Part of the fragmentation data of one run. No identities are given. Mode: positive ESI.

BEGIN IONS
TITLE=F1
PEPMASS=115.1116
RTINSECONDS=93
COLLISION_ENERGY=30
70.0657 100
END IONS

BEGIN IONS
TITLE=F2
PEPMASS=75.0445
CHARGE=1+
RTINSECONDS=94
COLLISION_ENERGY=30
57.0341 26
57.0535 5
58.0294 7
58.0375 2
58.0658 5
75.0445 100
END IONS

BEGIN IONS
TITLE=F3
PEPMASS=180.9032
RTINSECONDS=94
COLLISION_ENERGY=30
67.0547 1
69.0703 1
81.0336 1
93.0697 1
107.0854 1
109.0284 2
109.0758 2
111.0439 1
111.0805 1
121.1008 2
135.0801 1
136.0752 2
136.0863 1
146.9609 1
153.0747 1
153.1015 1
154.0854 1
154.0968 1
163.0862 1
163.1476 1
164.0698 1
180.9032 100
END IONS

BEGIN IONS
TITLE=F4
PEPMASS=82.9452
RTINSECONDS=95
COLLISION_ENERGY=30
53.0028 3
55.0549 29
56.0501 76
82.9452 100
END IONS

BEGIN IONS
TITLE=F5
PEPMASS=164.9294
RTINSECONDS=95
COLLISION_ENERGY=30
62.9823 16
164.9295 100
END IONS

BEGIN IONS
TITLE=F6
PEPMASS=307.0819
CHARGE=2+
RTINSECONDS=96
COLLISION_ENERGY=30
76.0220 15
76.0398 23
84.0447 96
130.0495 100
131.0446 6
140.0160 6
142.0493 4
162.0213 14
177.0323 24
179.0479 32
199.0708 5
209.0044 6
211.0199 5
231.0426 34
233.0587 7
235.0196 16
243.0424 10
257.0759 8
275.5662 7
288.8589 11
355.0725 19
409.0832 4
END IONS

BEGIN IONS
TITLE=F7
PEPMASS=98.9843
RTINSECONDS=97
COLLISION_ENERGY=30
55.0549 1
79.0546 2
81.0703 9
98.9843 100
END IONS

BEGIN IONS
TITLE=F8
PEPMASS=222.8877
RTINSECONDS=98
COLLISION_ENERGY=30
164.9295 100
END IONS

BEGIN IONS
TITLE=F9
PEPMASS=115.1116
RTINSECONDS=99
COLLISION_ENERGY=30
59.0498 3
70.0657 100
87.0444 5
END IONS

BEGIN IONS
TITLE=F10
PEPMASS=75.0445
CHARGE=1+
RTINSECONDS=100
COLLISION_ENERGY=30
57.0341 29
57.0534 4
58.0294 7
58.0374 2
58.0657 4
75.0445 100
END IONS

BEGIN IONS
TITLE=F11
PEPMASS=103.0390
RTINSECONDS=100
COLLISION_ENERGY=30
58.0658 17
60.0814 100
85.0286 5
103.0391 5
END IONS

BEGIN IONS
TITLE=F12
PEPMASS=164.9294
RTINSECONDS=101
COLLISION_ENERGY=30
62.9823 15
74.0243 1
120.0807 1
164.9295 100
END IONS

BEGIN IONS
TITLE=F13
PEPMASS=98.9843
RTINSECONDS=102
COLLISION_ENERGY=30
55.0549 1
79.0546 1
81.0702 6
98.9843 100
END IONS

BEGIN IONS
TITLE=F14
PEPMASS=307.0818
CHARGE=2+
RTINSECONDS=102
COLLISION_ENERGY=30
76.0220 28
76.0397 24
84.0447 91
130.0495 100
131.0445 6
144.0111 5
162.0214 27
164.9291 7
177.0322 24
179.0478 47
186.9117 10
199.0706 5
211.0197 5
231.0425 28
233.0579 13
235.0194 13
243.0421 9
257.0753 8
275.5657 6
288.8589 23
298.5687 6
355.0724 21
END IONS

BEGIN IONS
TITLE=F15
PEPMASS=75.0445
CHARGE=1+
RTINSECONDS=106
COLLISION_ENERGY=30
57.0341 27
58.0293 5
58.0375 2
58.0658 3
75.0445 100
END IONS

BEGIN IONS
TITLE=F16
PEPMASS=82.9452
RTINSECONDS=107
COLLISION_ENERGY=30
53.0028 12
55.0549 53
56.0501 100
82.9453 31
END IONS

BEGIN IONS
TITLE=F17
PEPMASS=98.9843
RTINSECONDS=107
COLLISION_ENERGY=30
55.0549 1
57.0342 1
79.0547 1
81.0702 9
98.9843 100
END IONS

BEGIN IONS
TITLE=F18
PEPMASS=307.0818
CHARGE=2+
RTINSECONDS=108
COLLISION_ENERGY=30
76.0220 40
76.0397 22
84.0447 92
130.0495 100
131.0445 7
144.0107 5
162.0213 41
177.0322 22
179.0478 58
186.9113 6
209.0041 5
211.0204 5
231.0425 30
233.0583 19
235.0194 16
243.0425 10
245.0582 5
257.0756 10
275.5661 9
288.8592 12
298.5678 5
355.0723 23
END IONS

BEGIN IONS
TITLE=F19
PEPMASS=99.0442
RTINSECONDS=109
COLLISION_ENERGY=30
55.0548 12
79.0546 15
81.0702 100
99.0443 6
END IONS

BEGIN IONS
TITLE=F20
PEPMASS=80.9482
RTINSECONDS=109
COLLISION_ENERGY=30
53.0028 4
53.0393 28
63.0070 27
64.0149 9
64.9863 3
65.0391 5
65.9941 87
66.0470 3
79.0546 100
80.9482 30
END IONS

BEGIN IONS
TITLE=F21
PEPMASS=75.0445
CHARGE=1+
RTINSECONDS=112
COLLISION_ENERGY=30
57.0341 23
58.0294 4
58.0374 2
58.0658 2
75.0445 100
END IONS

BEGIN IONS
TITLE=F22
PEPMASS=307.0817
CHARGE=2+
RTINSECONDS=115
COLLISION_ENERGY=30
76.0220 61
76.0397 24
84.0447 99
116.0164 6
130.0495 100
131.0445 7
142.0319 6
144.0109 9
162.0214 55
177.0322 23
179.0479 86
231.0425 27
233.0582 26
235.0197 13
243.0428 9
245.0580 7
257.0755 9
275.5659 7
288.8586 5
291.0635 7
298.5689 6
355.0725 21
END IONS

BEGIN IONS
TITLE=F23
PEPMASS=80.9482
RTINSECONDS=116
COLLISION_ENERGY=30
53.0029 5
53.0393 22
63.0070 26
64.0148 7
65.0390 5
65.9941 78
79.0546 100
80.9482 14
END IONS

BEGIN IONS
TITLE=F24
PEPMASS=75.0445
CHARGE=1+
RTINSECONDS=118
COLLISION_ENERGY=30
57.0341 24
58.0294 4
58.0374 1
58.0658 2
69.0796 1
75.0445 100
END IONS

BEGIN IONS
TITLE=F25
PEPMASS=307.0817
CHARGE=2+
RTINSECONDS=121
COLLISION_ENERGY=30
76.0219 41
76.0397 22
84.0447 90
116.0162 6
130.0495 100
131.0446 6
144.0106 7
162.0213 42
177.0322 21
179.0478 64
199.0707 5
209.0042 5
211.0195 5
231.0426 28
233.0581 18
235.0196 14
243.0426 11
245.0582 6
257.0762 8
275.5654 5
298.5689 5
355.0722 22
END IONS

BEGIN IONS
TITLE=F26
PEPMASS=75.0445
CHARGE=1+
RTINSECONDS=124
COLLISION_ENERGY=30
57.0341 20
58.0293 4
58.0374 1
58.0657 2
75.0445 100
END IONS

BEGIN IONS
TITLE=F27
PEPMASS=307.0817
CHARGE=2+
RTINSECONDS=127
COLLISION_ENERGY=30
76.0220 54
76.0397 23
84.0447 100
116.0165 6
130.0495 100
131.0444 6
142.0490 5
144.0112 8
162.0213 53
177.0321 24
179.0478 88
211.0193 6
231.0426 27
233.0581 25
235.0196 15
243.0423 11
245.0578 6
257.0767 7
275.5668 7
291.0631 7
298.5694 6
355.0724 24
END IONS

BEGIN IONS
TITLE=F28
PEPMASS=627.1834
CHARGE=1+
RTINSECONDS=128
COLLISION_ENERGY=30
174.0380 100
325.0865 15
END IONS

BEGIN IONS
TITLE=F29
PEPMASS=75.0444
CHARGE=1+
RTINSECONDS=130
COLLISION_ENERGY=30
57.0341 25
58.0293 5
58.0373 1
58.0657 3
75.0445 100
END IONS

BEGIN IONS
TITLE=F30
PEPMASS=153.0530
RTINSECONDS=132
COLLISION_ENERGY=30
57.0536 19
107.0522 26
111.0379 28
129.0491 22
135.0297 84
135.9448 16
136.0336 100
END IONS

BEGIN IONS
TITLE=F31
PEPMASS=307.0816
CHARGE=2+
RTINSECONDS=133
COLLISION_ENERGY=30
76.0220 75
76.0397 25
84.0447 97
112.0505 9
116.0165 9
130.0495 100
131.0446 5
142.0316 6
144.0108 12
162.0213 65
177.0321 22
179.0478 94
211.0199 5
231.0424 25
233.0581 28
235.0196 15
243.0422 8
245.0585 8
257.0760 8
275.5661 5
291.0627 7
355.0723 19
END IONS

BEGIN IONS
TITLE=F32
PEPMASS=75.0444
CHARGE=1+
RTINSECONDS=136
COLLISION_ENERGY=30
56.9655 1
57.0341 23
58.0294 4
58.0374 1
58.0658 2
58.9956 1
68.1436 2
75.0445 100
END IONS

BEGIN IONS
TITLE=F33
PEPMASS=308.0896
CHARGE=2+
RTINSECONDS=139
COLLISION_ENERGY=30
58.9956 4
76.0219 72
84.0447 24
116.0162 9
130.0495 29
142.0317 5
144.0108 12
162.0213 66
170.0265 6
179.0478 100
180.0509 5
215.0478 4
233.0580 32
245.0583 7
291.0628 5
308.0896 30
END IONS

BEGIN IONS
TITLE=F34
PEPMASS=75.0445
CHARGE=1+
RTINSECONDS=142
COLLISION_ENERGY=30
56.9654 1
57.0341 21
58.0294 4
58.0375 1
58.0658 2
58.9956 1
75.0445 100
END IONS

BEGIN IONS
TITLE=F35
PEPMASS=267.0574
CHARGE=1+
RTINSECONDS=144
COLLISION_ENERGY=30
136.0613 14
267.0576 100
END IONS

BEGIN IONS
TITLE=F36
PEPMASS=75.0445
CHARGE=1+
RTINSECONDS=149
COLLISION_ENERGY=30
56.9654 2
57.0341 23
58.0294 4
58.0374 2
58.0658 2
58.9956 2
75.0445 100
END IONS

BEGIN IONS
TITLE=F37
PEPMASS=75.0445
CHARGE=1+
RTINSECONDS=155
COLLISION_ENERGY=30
56.9655 1
57.0342 21
58.0294 4
58.0376 1
58.0658 3
58.9956 1
75.0445 100
END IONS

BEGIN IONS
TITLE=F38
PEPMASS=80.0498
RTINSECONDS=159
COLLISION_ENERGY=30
53.0029 11
53.0393 35
53.9980 1
55.0549 2
63.0071 1
63.9984 1
64.9976 1
65.0392 6
65.9941 7
66.0470 3
80.0499 100
END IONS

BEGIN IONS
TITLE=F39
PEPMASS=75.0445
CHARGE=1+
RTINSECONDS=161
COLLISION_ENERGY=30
56.9655 2
57.0341 26
58.0294 5
58.0375 2
58.0657 3
75.0445 100
END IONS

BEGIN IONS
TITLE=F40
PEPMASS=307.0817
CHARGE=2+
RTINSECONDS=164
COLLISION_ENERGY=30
76.0220 51
76.0397 24
84.0447 90
116.0165 7
130.0495 100
131.0447 7
142.0491 5
144.0108 10
162.0213 52
177.0322 21
179.0477 80
211.0198 5
231.0426 29
233.0580 24
235.0193 14
243.0424 8
245.0583 7
257.0753 8
275.5661 5
291.0630 6
307.0817 4
355.0725 19
END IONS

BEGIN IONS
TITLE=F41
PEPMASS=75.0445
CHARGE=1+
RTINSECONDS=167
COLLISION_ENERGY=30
56.9655 2
57.0341 21
58.0294 4
58.0375 1
58.0657 2
75.0445 100
END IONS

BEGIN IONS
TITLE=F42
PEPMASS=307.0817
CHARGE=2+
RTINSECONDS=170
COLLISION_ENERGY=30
76.0220 60
76.0397 23
84.0447 100
102.0548 5
116.0165 8
130.0495 99
131.0444 6
140.0158 5
144.0109 10
162.0213 58
177.0321 21
179.0478 86
211.0193 5
231.0426 30
233.0582 27
235.0195 14
243.0420 9
245.0582 7
257.0760 9
275.5660 5
291.0628 6
355.0725 19
END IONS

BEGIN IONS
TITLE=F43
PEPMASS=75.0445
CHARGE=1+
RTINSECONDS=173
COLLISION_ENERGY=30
56.9653 1
57.0341 18
58.0294 3
58.0375 1
58.0657 2
75.0445 100
END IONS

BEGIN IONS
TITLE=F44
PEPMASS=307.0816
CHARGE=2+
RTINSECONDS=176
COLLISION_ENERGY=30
76.0219 38
76.0397 26
84.0447 93
116.0160 5
130.0495 100
131.0447 7
140.0157 4
144.0106 5
162.0213 37
177.0321 22
179.0478 57
209.0047 5
211.0198 5
231.0424 31
233.0582 15
235.0194 17
243.0424 11
257.0755 9
275.5667 7
291.0624 5
298.5687 6
355.0721 21
END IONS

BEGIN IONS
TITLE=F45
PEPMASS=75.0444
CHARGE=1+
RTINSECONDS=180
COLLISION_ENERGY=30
56.9653 1
57.0341 21
58.0293 4
58.0373 1
58.0658 3
75.0445 100
END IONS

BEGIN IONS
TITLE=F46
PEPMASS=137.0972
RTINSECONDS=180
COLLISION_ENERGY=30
94.0402 65
110.0348 100
119.0350 77
END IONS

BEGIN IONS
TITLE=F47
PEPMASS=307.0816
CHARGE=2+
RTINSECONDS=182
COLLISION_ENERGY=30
76.0219 26
76.0397 24
84.0447 95
130.0495 100
131.0445 5
140.0157 5
162.0213 25
177.0322 24
179.0477 40
209.0032 4
211.0197 6
223.9616 4
231.0425 30
233.0581 10
235.0196 13
241.9720 6
243.0421 10
257.0755 10
275.5662 7
291.0642 4
355.0723 22
409.0833 5
END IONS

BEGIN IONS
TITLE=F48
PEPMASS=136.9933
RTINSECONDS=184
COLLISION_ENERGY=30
94.0401 75
110.0348 100
119.0350 83
END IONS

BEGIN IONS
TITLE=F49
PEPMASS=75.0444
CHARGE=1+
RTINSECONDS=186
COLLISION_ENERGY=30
56.9653 1
57.0341 20
58.0294 3
58.0375 1
58.0657 2
75.0445 100
END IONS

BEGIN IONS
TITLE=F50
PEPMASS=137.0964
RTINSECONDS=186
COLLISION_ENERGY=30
94.0401 79
110.0348 100
119.0350 88
END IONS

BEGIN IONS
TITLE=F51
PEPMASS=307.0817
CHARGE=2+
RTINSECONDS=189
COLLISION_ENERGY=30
76.0220 13
76.0397 26
84.0447 100
102.0552 6
130.0495 98
131.0446 8
140.0160 4
162.0213 15
177.0320 25
179.0478 27
199.0705 4
209.0034 5
211.0200 7
231.0424 31
233.0587 7
235.0196 15
243.0418 10
257.0757 9
275.5662 9
298.5689 6
307.0804 6
355.0727 26
END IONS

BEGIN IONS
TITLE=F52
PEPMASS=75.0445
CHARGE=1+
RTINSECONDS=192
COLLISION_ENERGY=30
56.9653 1
57.0341 23
58.0293 5
58.0374 1
58.0657 3
69.4155 1
75.0445 100
END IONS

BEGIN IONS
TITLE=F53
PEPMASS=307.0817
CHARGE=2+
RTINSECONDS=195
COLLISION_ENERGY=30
76.0220 10
76.0397 25
84.0447 90
130.0495 100
131.0446 6
131.0532 4
140.0159 6
142.0488 4
162.0215 9
177.0321 25
179.0477 22
209.0045 6
211.0197 5
231.0423 34
235.0195 13
243.0425 8
257.0757 9
275.5659 9
298.5683 5
307.0818 4
355.0722 19
409.0808 5
END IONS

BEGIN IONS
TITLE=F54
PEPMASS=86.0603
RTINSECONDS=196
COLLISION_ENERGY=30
53.0029 5
56.0501 7
57.0579 22
58.0658 10
69.0341 3
69.0704 100
70.0738 4
86.0603 30
END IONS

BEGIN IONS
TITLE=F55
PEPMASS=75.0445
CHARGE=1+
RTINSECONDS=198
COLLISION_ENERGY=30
56.9653 2
57.0341 19
58.0293 4
58.0374 1
58.0657 2
75.0445 100
END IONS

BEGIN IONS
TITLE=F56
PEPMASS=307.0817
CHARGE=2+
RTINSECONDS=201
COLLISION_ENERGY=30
76.0220 8
76.0397 25
84.0447 100
130.0495 99
131.0444 6
131.0532 5
142.0491 5
162.0211 10
177.0321 26
179.0479 22
199.0706 6
209.0043 6
211.0201 6
231.0424 32
233.0586 6
235.0195 14
243.0423 11
257.0752 10
275.5658 8
298.5690 5
307.0821 6
355.0721 24
END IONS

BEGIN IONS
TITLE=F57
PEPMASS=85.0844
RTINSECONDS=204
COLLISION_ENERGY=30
53.0027 5
56.0502 6
57.0579 20
58.0658 8
67.0547 5
69.0704 100
END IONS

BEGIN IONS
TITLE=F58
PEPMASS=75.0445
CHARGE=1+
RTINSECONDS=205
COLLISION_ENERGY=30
56.9654 1
57.0341 17
58.0294 3
58.0375 1
58.0657 2
75.0445 100
END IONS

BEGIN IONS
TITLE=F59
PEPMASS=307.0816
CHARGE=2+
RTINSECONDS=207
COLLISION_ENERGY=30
76.0219 6
76.0397 28
84.0447 92
130.0495 100
131.0447 7
131.0531 5
140.0157 5
142.0492 5
162.0214 11
177.0321 25
179.0477 20
209.0040 5
211.0197 5
231.0424 32
233.0577 4
235.0194 18
243.0421 9
257.0749 8
275.5659 9
298.5677 6
355.0721 24
409.0838 5
END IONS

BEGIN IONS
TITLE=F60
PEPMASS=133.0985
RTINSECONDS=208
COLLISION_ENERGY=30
69.0704 4
70.0738 9
86.0967 31
87.1000 100
END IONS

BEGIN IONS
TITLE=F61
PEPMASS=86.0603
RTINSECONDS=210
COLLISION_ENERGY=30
53.0028 5
56.0501 6
57.0580 22
58.0658 9
69.0704 100
70.0738 4
86.0604 11
END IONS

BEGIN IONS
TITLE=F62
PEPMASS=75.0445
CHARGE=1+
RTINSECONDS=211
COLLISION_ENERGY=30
56.9653 1
57.0341 20
58.0294 4
58.0375 1
58.0657 2
75.0445 100
END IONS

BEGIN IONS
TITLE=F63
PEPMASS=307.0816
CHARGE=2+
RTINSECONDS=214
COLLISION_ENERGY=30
76.0220 7
76.0397 27
84.0447 100
130.0495 98
131.0447 8
131.0532 5
140.0160 6
162.0211 7
177.0321 28
179.0477 21
199.0702 4
209.0036 6
211.0195 6
231.0424 35
235.0194 18
243.0420 10
257.0758 8
275.5660 8
298.5687 5
307.0821 5
355.0721 22
409.0838 4
END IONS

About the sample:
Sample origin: Homo sapiens
This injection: material: colorectal cancer cells; strain: RKO; treatment: nicotinamide 10 mM for 6 h, then pyruvate deprivation; time: 72 h pyruvate deprivation; method: positive mode, HSS T3 reversed phase; genotype: wild-type
Dataset: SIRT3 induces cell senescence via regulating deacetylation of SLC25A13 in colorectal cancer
